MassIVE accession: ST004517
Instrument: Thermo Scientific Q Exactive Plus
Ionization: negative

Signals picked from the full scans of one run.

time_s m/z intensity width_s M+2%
93 336.1126 1.3e5 5 -
93 274.0934 1.2e5 6 -
93 213.0883 3.9e5 5 -
93 185.0933 3.8e5 5 -
94 187.0614 2.4e5 5 -
94 536.2102 1.6e5 8 -
94 294.0946 1.3e5 6 -
94 198.0410 1.0e5 7 -
94 308.1102 1.9e5 5 -
94 190.0182 1.3e5 5 -
94 144.0303 1.0e5 7 -
95 157.0507 1.3e5 20 -
96 407.1673 9.1e5 13 -
96 147.0664 6.7e5 9 -
96 188.0567 4.8e5 5 -
96 215.1403 1.4e5 5 -
96 355.1362 1.2e5 6 -
96 333.1670 1.2e5 8 -
96 552.2065 1.1e5 8 -
97 361.1070 3.8e5 6 23
97 292.1404 3.5e5 11 -
97 144.0667 3.2e5 13 -
97 491.1940 1.2e5 5 -
97 361.1620 1.2e5 6 -
97 406.1048 1.1e5 7 -
97 205.0655 8.9e4 5 -
97 276.0178 3.9e5 10 -
97 284.0257 2.3e5 11 -
97 181.0370 1.8e5 6 -
97 198.0748 1.7e5 6 -
97 369.1148 1.6e5 6 -
97 372.1150 1.1e5 7 -
98 205.0355 6.4e5 6 -
98 281.0992 3.9e5 10 -
98 214.0724 1.5e5 8 -
98 312.0951 1.5e5 5 -
98 173.0093 9.2e4 5 -
99 329.0854 2.5e5 6 -
99 303.1200 1.9e5 6 -
99 230.0130 1.8e5 7 -
99 153.0326 1.7e5 4 -
99 109.0407 1.0e5 5 -
99 533.1867 1.0e5 4 -
100 355.1250 5.2e5 7 -
100 213.0520 9.7e4 7 -
100 235.0726 1.5e5 7 -
101 275.1252 2.2e5 6 -
102 223.0284 1.8e5 8 -
102 174.1137 1.4e5 7 -
103 194.0494 4.0e5 6 -
103 186.0774 2.0e5 9 -
103 273.1459 1.3e5 13 -
103 314.0745 1.1e5 6 -
104 277.0865 2.3e5 7 -
104 316.1516 1.2e5 7 -
104 213.1247 5.7e5 7 -
104 201.1247 2.6e5 10 -
104 94.0299 1.7e5 6 -
105 138.0198 5.6e5 7 -
105 247.1302 8.7e4 7 -
106 188.0930 3.9e5 5 -
106 199.0614 1.1e5 6 -
107 145.0507 1.4e5 26 -
109 184.0617 2.7e5 7 -
109 89.0245 8.5e5 3 -
110 163.0614 5.2e5 6 -
111 315.1201 1.1e5 8 -
112 325.1520 1.5e5 6 -
113 495.1702 4.6e5 6 7
113 478.1803 3.4e5 6 8
113 406.1833 9.3e4 8 -
114 262.0393 1.6e5 12 -
115 181.0370 2.4e5 7 -
115 257.0782 7.4e5 7 -
115 320.0737 6.0e5 8 3
115 303.0836 5.6e5 7 -
115 160.0075 1.6e5 6 -
115 361.1255 1.1e5 4 -
115 611.1371 9.7e4 10 -
117 283.0686 2.8e5 7 -
117 174.0773 2.5e5 6 -
117 275.1251 9.2e4 6 -
118 211.0727 7.1e5 8 3
118 206.0460 4.9e5 67 -
119 245.0669 5.3e5 6 -
119 115.0401 3.7e5 14 -
119 316.1880 9.4e4 6 -
120 117.0194 4.1e5 44 -
121 347.1463 9.9e4 9 -
121 421.1831 1.1e5 23 -
122 243.0513 1.1e5 6 -
123 147.0664 6.8e5 9 -
123 166.0147 8.9e4 5 -
124 202.0724 7.6e5 7 1
125 284.1255 1.8e5 13 -
125 126.9973 1.3e5 9 -
126 237.0883 9.1e4 7 -
126 243.1464 9.4e4 8 -
128 89.0244 9.2e5 4 -
128 189.0407 1.1e5 8 14
129 251.1040 9.2e4 7 -
129 369.1335 8.8e4 8 -
129 135.0123 3.4e5 6 4
129 595.1424 1.1e5 10 -
130 173.0821 1.3e5 8 -
131 179.0386 4.5e5 8 4
133 87.0452 2.2e5 7 -
133 188.0931 1.8e5 8 -
133 205.0356 1.8e5 7 -
134 89.0245 9.0e5 14 -
137 537.1942 1.3e5 8 -
137 165.0419 6.5e5 9 -
137 164.0719 5.1e5 3 -
142 177.0229 9.4e4 13 -
144 224.0567 1.4e5 7 -
147 213.1247 2.5e5 33 -
148 406.1832 6.4e5 9 4
149 144.0667 2.9e5 9 -
149 286.1411 9.0e4 10 -
152 191.0563 4.2e5 6 -
153 117.0557 2.9e5 17 -
155 89.0244 9.4e5 14 -
155 164.0642 1.0e5 8 -
155 405.1518 9.5e4 10 -
157 406.1621 6.8e5 7 4
157 277.0598 3.7e5 8 30
157 355.0759 1.6e5 9 -
157 326.0996 1.1e5 9 -
158 175.0612 1.2e5 12 -
158 173.0820 2.8e5 9 -
159 88.9881 7.8e5 36 -
160 161.0457 6.4e5 14 -
160 164.0644 2.1e5 9 -
161 464.1885 2.2e5 15 -
161 210.0773 1.1e5 8 -
161 474.0731 1.1e5 11 -
161 308.9945 9.0e4 24 -
161 147.0452 6.0e5 9 -
161 112.9856 6.0e5 80 -
161 429.0754 4.0e5 12 14
161 310.0022 3.1e5 24 -
161 312.0951 2.9e5 8 -
161 318.0099 2.2e5 20 -
161 96.9696 1.8e5 206 -
161 375.0906 1.6e5 5 -
161 326.1247 1.5e5 20 -
161 437.0833 1.4e5 10 -
161 193.0176 1.2e5 6 -
161 548.1489 1.1e5 9 23
161 349.1618 8.7e4 9 -
162 232.0592 4.7e5 15 -
162 165.0691 1.1e5 8 -
162 507.2308 9.6e4 7 -
163 265.0832 1.8e5 6 -
163 146.9660 2.7e5 13 -
164 441.1515 1.7e5 14 -
164 322.0351 9.4e4 13 -
164 217.1194 5.4e5 9 -
164 258.0621 8.8e4 12 -
166 145.0507 1.1e5 13 -
167 89.0245 8.7e5 6 -
173 253.1309 6.1e5 9 1
173 222.0774 1.3e5 8 -
173 299.1363 1.3e5 9 -
173 161.0457 7.2e5 5 -
174 164.0719 4.3e5 5 -
174 89.0245 9.1e5 16 -
176 244.1305 4.8e5 7 -
177 258.1462 1.8e5 7 -
178 526.2521 1.3e5 27 6
179 305.0669 1.1e5 9 -
180 88.9881 6.6e5 6 -
180 201.1247 5.6e5 7 -
181 303.1022 1.2e5 9 -
183 158.0823 2.5e5 13 -
184 87.0451 4.9e5 7 -
184 113.0244 9.6e4 14 -
190 226.0359 1.1e5 7 -
190 88.9881 7.2e5 9 -
190 203.0828 3.0e5 78 -
192 89.0244 8.7e5 8 -
192 217.1195 3.7e5 7 -
192 294.1309 9.6e4 6 -
194 213.0883 1.7e5 9 -
194 245.0604 1.1e5 9 -
195 328.1516 1.1e5 9 -
196 89.0244 8.7e5 6 -
196 88.9881 7.2e5 3 -
200 244.1304 1.5e5 9 -
200 227.1039 2.1e5 8 -
201 89.0245 8.7e5 21 -
201 88.9881 7.6e5 2 -
202 228.0338 1.1e5 8 -
204 88.9881 7.4e5 9 -
204 437.2141 1.8e5 6 5
204 286.0910 9.7e4 9 -
204 198.9366 4.7e5 109 -
204 332.0965 1.0e5 10 -
205 146.9387 2.0e5 99 -
206 88.9881 7.0e5 24 -
